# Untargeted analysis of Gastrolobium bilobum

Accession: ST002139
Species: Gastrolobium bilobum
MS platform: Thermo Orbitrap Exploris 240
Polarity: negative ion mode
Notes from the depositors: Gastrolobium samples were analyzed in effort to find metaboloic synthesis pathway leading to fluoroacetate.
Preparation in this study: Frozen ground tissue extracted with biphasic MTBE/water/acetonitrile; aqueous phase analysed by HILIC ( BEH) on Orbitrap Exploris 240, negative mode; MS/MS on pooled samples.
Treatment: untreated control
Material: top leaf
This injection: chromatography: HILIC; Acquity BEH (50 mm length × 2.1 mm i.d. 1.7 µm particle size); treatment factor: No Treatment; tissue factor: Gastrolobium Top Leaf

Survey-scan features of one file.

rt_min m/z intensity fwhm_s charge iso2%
1.33 261.8924 8.6e4 2 - -
1.33 202.9285 2.7e5 3 - -
1.33 205.9942 1.7e5 3 - -
1.33 351.0569 1.5e5 2 - -
1.33 242.0519 1.2e5 2 - -
1.33 490.1567 8.4e4 2 - -
1.33 476.1854 1.6e5 2 1 -
1.33 243.9317 1.3e5 3 - -
1.33 68.0142 1.1e5 3 - -
1.33 176.8174 6.1e4 9 - -
1.33 370.0991 1.6e5 2 - -
1.33 343.0095 1.0e5 3 - -
1.33 216.9934 9.7e4 4 - -
1.33 138.8602 9.7e4 6 - -
1.33 533.1877 9.5e4 3 - -
1.33 226.8012 8.8e4 5 - -
1.33 164.0716 7.7e4 1 - -
1.34 224.0048 4.5e5 3 1 -
1.34 492.1723 3.6e5 2 1 -
1.34 293.0129 3.5e5 3 1 -
1.34 427.1611 2.9e5 1 1 -
1.34 297.1192 1.6e5 2 - -
1.34 314.1092 1.3e5 2 - -
1.34 341.8355 1.0e5 4 - -
1.34 253.9978 8.0e4 2 - -
1.34 214.9964 3.0e5 3 - -
1.34 245.9842 1.7e5 3 - -
1.34 475.1467 9.8e4 1 - -
1.34 348.8589 9.0e4 4 - -
1.34 190.8585 8.2e4 3 - -
1.34 287.0903 6.0e4 1 - -
1.34 304.0296 8.6e4 3 - -
1.34 208.0615 7.3e4 2 - -
1.34 437.1220 3.5e5 1 1 37
1.34 59.0138 3.5e5 3 - -
1.34 492.1366 1.5e5 1 - -
1.34 146.9659 1.1e5 2 - -
1.34 493.2290 8.1e4 1 - -
1.35 87.0087 6.1e5 1 - -
1.35 505.1565 1.6e5 1 - -
1.35 515.1384 9.9e4 1 - -
1.35 178.8152 9.1e4 4 - -
1.35 340.8373 9.1e4 3 - -
1.35 168.8363 7.5e4 3 - -
1.35 226.0125 6.9e4 2 - -
1.35 281.0512 6.5e4 4 - -
1.35 339.0932 5.5e4 4 - -
1.35 253.0313 1.6e5 3 - -
1.35 170.8333 1.0e5 3 - -
1.35 401.1454 7.0e4 1 - -
1.35 453.1976 5.6e4 1 - -
1.35 386.8413 1.6e5 3 - -
1.35 141.8681 1.4e5 3 - -
1.35 197.8523 7.1e4 4 - -
1.35 347.0257 6.3e4 3 - -
1.35 195.8552 5.6e4 3 - -
1.35 136.8631 4.8e5 7 - -
1.35 489.1616 1.2e5 1 - -
1.35 227.0539 7.0e4 1 - -
1.35 166.9936 5.4e4 2 - -
1.36 185.8657 2.2e5 3 - -
1.36 366.8573 8.9e4 4 - -
1.36 194.9244 6.2e4 2 - -
1.36 224.8034 1.2e5 6 - -
1.36 479.1195 6.8e4 1 - -
1.36 191.8551 3.5e5 3 - -
1.36 143.8653 8.9e4 2 - -
1.36 365.0363 8.5e4 3 - -
1.36 186.8976 7.8e4 3 - -
1.36 128.8781 7.4e4 1 - -
1.36 166.8332 6.2e4 3 - -
1.36 129.0193 5.4e5 3 1 -
1.36 142.9986 4.0e5 3 - -
1.36 241.8984 2.7e5 2 - -
1.36 224.9080 2.5e5 2 - -
1.36 199.8869 1.5e5 2 - -
1.36 268.9198 1.1e5 1 - -
1.36 153.9000 9.2e4 1 - -
1.36 115.0037 8.0e4 3 - -
1.36 231.0146 7.4e4 2 - -
1.36 203.9367 6.3e4 2 - -
1.37 197.8898 4.7e5 2 - -
1.37 172.8679 2.5e5 2 - -
1.37 266.9191 2.3e5 1 - -
1.37 278.0518 1.4e5 2 - -
1.37 249.0251 1.0e5 2 - -
1.37 378.8693 1.0e5 2 - -
1.37 176.9048 9.4e4 2 - -
1.37 316.7391 8.5e4 3 - -
1.37 71.0139 7.4e4 2 - -
1.37 184.9927 6.6e4 3 - -
1.37 188.8877 6.5e4 6 - -
1.37 239.9004 4.9e5 1 - -
1.37 111.0088 3.9e5 3 - -
1.37 267.0353 3.6e5 2 - -
1.37 248.0800 3.1e5 1 2 -
1.37 85.0295 1.9e5 3 - -
1.37 207.9186 1.5e5 3 - -
1.37 291.9396 1.4e5 1 - -
1.37 184.9072 1.3e5 1 - -
1.37 225.0436 1.0e5 2 - -
1.37 497.1672 9.8e4 1 - -
1.37 210.8856 6.0e4 1 - -
1.37 257.9472 5.9e4 2 - -
1.37 215.0925 5.8e4 1 - -
1.37 184.8897 5.6e4 3 - -
1.37 212.8812 4.4e5 1 - -
1.37 249.9292 3.9e5 1 - -
1.37 191.0197 3.5e5 2 - -
1.37 264.9208 2.0e5 1 - -
1.37 467.2136 1.3e5 1 - -
1.37 197.0067 1.3e5 1 - -
1.37 300.9265 1.0e5 2 - -
1.37 178.9204 7.6e4 2 - -
1.37 188.9493 6.6e4 2 - -
1.37 293.9403 6.5e4 2 - -
1.37 145.0143 6.0e4 4 - -
1.37 311.1688 5.7e4 4 - -
1.37 222.9102 5.0e5 1 - -
1.37 463.0884 2.1e5 4 - -
1.37 344.9783 1.6e5 2 - -
1.37 349.8673 1.3e5 5 - -
1.37 316.9602 1.2e5 1 - -
1.37 57.0346 1.1e5 2 - -
1.37 186.9052 8.4e4 1 - -
1.37 238.0289 7.1e4 3 - -
1.37 251.9296 7.0e4 1 - -
1.37 191.9320 6.8e4 2 - -
1.37 231.9432 6.6e4 1 - -
1.38 271.0047 6.7e5 2 1 -
1.38 186.9337 1.9e5 2 - -
1.38 215.9366 1.6e5 2 - -
1.38 465.1532 1.5e5 1 - -
1.38 227.9367 1.5e5 2 - -
1.38 230.9438 1.1e5 1 - -
1.38 283.0086 1.0e5 2 - -
1.38 154.9963 6.7e4 2 - -
1.38 210.9915 6.1e4 1 - -
1.38 146.0347 5.9e4 1 - -
1.38 273.9422 5.9e4 1 - -
1.38 91.0073 3.1e5 4 - -
1.38 517.1927 1.5e5 1 1 -
1.38 277.9366 1.3e5 2 - -
1.38 210.0409 7.3e4 1 - -
1.38 327.9191 5.8e4 2 - -
1.38 441.1979 9.1e4 1 - -
1.38 391.8775 6.4e4 2 - -
1.38 319.9475 6.1e4 1 - -
1.38 144.9594 5.6e4 2 - -
1.38 158.0339 3.2e5 2 - -
1.38 321.9038 5.4e4 6 - -
1.38 240.8707 5.4e4 2 - -
1.39 114.0309 3.9e5 2 - -
1.39 173.9262 2.6e5 2 - -
1.39 116.9285 1.7e5 4 - -
1.39 353.0365 1.1e5 2 - -
1.39 227.0566 9.3e4 5 - -
1.39 240.9980 9.0e4 2 - -
1.39 271.9211 8.0e4 3 - -
1.39 252.9943 6.1e4 2 - -
1.39 473.1249 1.7e5 1 - -
1.39 97.0043 1.7e5 2 - -
1.39 321.0264 1.6e5 2 - -
1.39 129.9364 1.6e5 2 - -
1.39 190.8884 8.4e4 3 - -
1.39 275.8797 7.8e4 3 - -
1.39 271.0296 5.0e5 2 - -
1.39 235.9261 3.6e5 8 - -
1.39 140.0102 1.8e5 2 - -
1.39 337.0628 1.1e5 2 - -
1.39 415.0055 5.6e4 1 - -
1.39 285.9086 1.3e5 3 - -
1.39 281.9501 9.3e4 3 - -
1.39 353.0544 6.7e4 2 - -
1.39 225.8973 5.6e4 4 - -
1.39 146.9386 6.5e5 20 - -
1.39 256.9616 3.3e5 2 - -
1.39 302.9671 1.8e5 2 - -
1.39 189.0040 1.1e5 2 - -
1.39 331.9325 5.7e4 7 - -
1.40 225.0242 3.7e5 2 - -
1.40 351.0576 1.9e5 3 - -
1.40 68.9958 1.5e5 3 - -
1.40 80.9748 1.1e5 17 - -
1.40 297.9647 5.5e4 2 - -
1.40 256.9329 5.9e4 4 - -
1.40 248.0800 2.3e5 1 2 -
1.40 336.8588 2.1e5 4 - -
1.40 370.9544 8.6e4 2 - -
1.40 346.9783 6.0e4 2 - -
1.40 265.8511 5.6e4 3 - -
1.40 254.9353 7.1e4 3 - -
1.41 242.0154 1.2e5 3 - -
1.41 241.0721 6.1e4 1 - -
1.41 371.0984 6.0e4 1 - -
1.41 168.0666 9.0e4 1 - -
1.41 253.0930 6.3e4 2 - -
1.41 249.9422 5.8e4 2 - -
1.41 51.2410 5.8e4 2 - -
1.41 237.0085 6.0e4 4 - -
